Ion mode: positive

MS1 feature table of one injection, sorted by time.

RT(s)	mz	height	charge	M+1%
270	112.019	1.9e1	-	-
272	682.145	6.0e1	-	-
272	699.140	2.8e1	-	-
272	110.017	1.6e1	-	-
272	102.094	2.7e1	-	-
272	627.181	1.9e1	-	-
272	594.169	1.5e1	-	-
273	130.969	3.8e1	-	-
273	497.216	1.6e1	-	-
274	496.219	6.1e1	-	-
274	235.188	1.2e1	-	-
274	609.197	4.1e1	-	-
274	128.952	3.4e1	-	-
274	771.698	1.2e1	3	108
275	111.022	3.0e1	-	-
275	143.119	2.1e1	-	-
275	112.022	1.3e1	-	-
276	158.004	1.4e1	-	-
277	128.956	3.5e1	-	-
277	114.974	1.2e1	-	-
277	370.253	4.8e1	-	-
277	581.157	3.7e1	-	-
277	356.230	2.7e1	-	-
278	554.223	4.9e1	-	-
278	591.127	3.1e1	-	-
279	756.351	1.5e1	-	-
279	112.962	1.0e1	-	-
279	579.150	1.0e1	-	-
279	111.988	9.1e0	-	-
279	137.062	5.0e1	-	-
280	577.157	5.0e1	-	-
280	539.228	4.9e1	-	-
280	609.185	5.4e1	-	-
281	229.978	2.0e1	-	-
281	540.238	4.8e1	-	-
281	289.997	3.0e1	-	-
281	789.222	2.6e1	-	-
282	112.017	1.3e1	-	-
284	735.904	2.5e1	-	-
284	450.114	5.9e1	-	-
284	182.978	1.7e1	-	-
284	100.507	1.0e1	-	-
285	177.062	1.3e1	-	-
285	154.999	2.3e1	-	-
286	479.123	5.7e1	-	-
286	344.256	2.8e1	-	-
287	110.019	1.6e1	-	-
287	185.980	9.3e0	-	-
288	130.968	4.2e1	-	-
288	155.006	2.1e1	-	-
288	186.961	2.0e1	-	-
289	758.024	3.5e1	-	-
290	334.989	2.6e1	-	-
290	158.005	1.4e1	-	-
291	854.148	5.3e1	-	-
291	833.220	4.1e1	-	-
291	856.142	3.3e1	-	-
291	679.100	2.4e1	-	-
291	828.174	2.3e1	-	-
292	1571.441	4.1e1	-	-
292	813.706	1.4e1	-	-
292	433.136	1.2e1	-	-
292	1594.335	4.1e1	-	-
292	770.200	3.8e1	-	-
292	211.135	3.4e1	-	-
292	815.218	2.2e1	-	-
293	793.199	5.2e1	-	-
293	826.134	4.1e1	-	-
293	1598.348	1.3e1	-	-
293	624.289	5.4e1	-	-
293	798.184	3.7e1	-	-
293	182.980	1.7e1	-	-
293	778.022	1.0e1	-	-
294	663.317	1.5e1	-	-
295	624.278	3.4e1	-	-
295	729.690	1.4e1	-	-
295	851.268	3.3e1	-	-
296	139.964	9.5e0	-	-
296	596.287	4.8e1	-	-
297	128.956	3.5e1	-	-
297	321.068	2.2e1	-	-
297	112.964	9.6e0	-	-
298	424.237	1.6e1	-	-
298	219.111	1.6e1	-	-
298	331.162	4.3e1	-	-
298	401.170	2.0e1	-	-
298	325.112	2.0e1	-	-
299	773.216	1.5e1	-	-
299	111.022	4.6e1	-	-
299	624.288	2.3e1	-	-
300	185.986	1.3e1	-	-
301	207.103	3.9e1	-	-
301	570.812	1.4e1	-	-
301	189.096	4.2e1	-	-
301	578.157	3.5e1	-	-
301	186.960	2.6e1	-	-
302	493.153	2.3e1	-	-
302	736.119	1.1e1	-	-
302	331.085	3.4e1	-	-
302	128.953	2.8e1	-	-
302	201.007	1.4e1	-	-
302	787.238	1.2e1	-	-
303	155.003	2.6e1	-	-
303	569.175	2.0e1	-	-
303	610.195	4.6e1	-	-
304	182.977	2.1e1	-	-
304	100.509	1.1e1	-	-
306	177.061	2.8e1	-	-
307	317.039	5.2e1	-	-
307	186.958	2.4e1	-	-
308	553.272	1.8e1	-	-
308	128.953	3.7e1	-	-
308	393.210	2.5e1	-	-
309	803.225	3.6e1	-	-
309	102.094	2.0e1	-	-
310	169.984	1.2e1	-	-
310	588.325	4.7e1	-	-
310	111.984	1.4e1	-	-
311	799.183	5.7e1	-	-
311	639.201	3.9e1	-	-
311	800.200	2.2e1	-	-
312	186.964	3.0e1	-	-
312	110.021	1.7e1	-	-
314	550.251	3.0e1	-	-
314	191.149	2.7e1	-	-
314	796.301	2.7e1	-	-
314	112.016	1.8e1	-	-
314	509.149	1.4e1	-	-
314	761.270	3.1e1	-	-
314	401.163	3.0e1	-	-
315	771.209	2.9e1	-	-
315	130.972	2.8e1	-	-
316	862.217	3.3e1	1	53
316	891.197	4.5e1	-	-
317	110.018	1.0e1	-	-
318	757.201	6.0e1	-	-
318	469.043	2.8e1	-	-
318	633.089	2.2e1	-	-
318	731.270	2.1e1	-	-
318	1009.211	1.3e1	-	-
318	541.132	1.3e1	-	-
318	748.249	1.1e1	-	-
318	592.062	4.2e1	-	-
318	590.081	2.9e1	-	-
318	546.060	1.6e1	-	-
319	689.213	2.9e1	-	-
319	112.018	1.5e1	-	-
320	509.126	1.8e1	-	-
320	948.803	1.6e1	-	-
320	351.072	4.6e1	-	-
320	846.232	2.5e1	-	-
321	155.006	2.9e1	-	-
321	209.157	2.8e1	-	-
321	137.098	2.3e1	-	-
321	110.021	1.4e1	-	-
321	388.172	1.2e1	-	-
321	266.064	2.3e1	-	-
321	114.973	1.4e1	-	-
322	145.935	1.0e1	-	-
323	155.003	2.7e1	-	-
324	835.263	4.4e1	-	-
324	111.989	1.3e1	-	-
325	520.240	5.7e1	-	-
325	867.264	1.4e1	-	-
326	158.007	1.5e1	-	-
327	182.993	1.4e1	-	-
327	659.207	6.3e1	-	-
327	890.325	2.0e1	-	-
327	114.974	1.2e1	-	-
327	201.011	1.2e1	-	-
329	112.017	1.4e1	-	-
329	179.072	1.3e1	-	-
329	741.194	2.3e1	-	-
329	115.967	2.0e1	-	-
330	495.155	4.5e1	-	-
330	186.960	2.7e1	-	-
330	890.841	2.4e1	-	-
330	890.088	1.7e1	-	-
331	155.006	3.0e1	-	-
331	102.093	2.3e1	-	-
332	671.209	4.5e1	-	-
332	201.012	2.0e1	-	-
332	211.138	1.2e1	-	-
332	1187.113	1.1e1	-	-
333	130.970	4.1e1	-	-
333	890.327	2.0e1	-	-
334	715.202	4.5e1	-	-
334	100.510	1.5e1	-	-
334	595.303	5.2e1	-	-
334	666.227	3.6e1	-	-
334	158.007	1.3e1	-	-
335	890.822	2.4e1	-	-
335	891.101	1.9e1	-	-
335	201.019	1.4e1	-	-
337	715.187	2.0e1	-	-
337	891.331	1.8e1	-	-
337	110.016	1.7e1	-	-
337	468.242	3.0e1	-	-
338	128.956	4.3e1	-	-
338	112.960	1.1e1	-	-
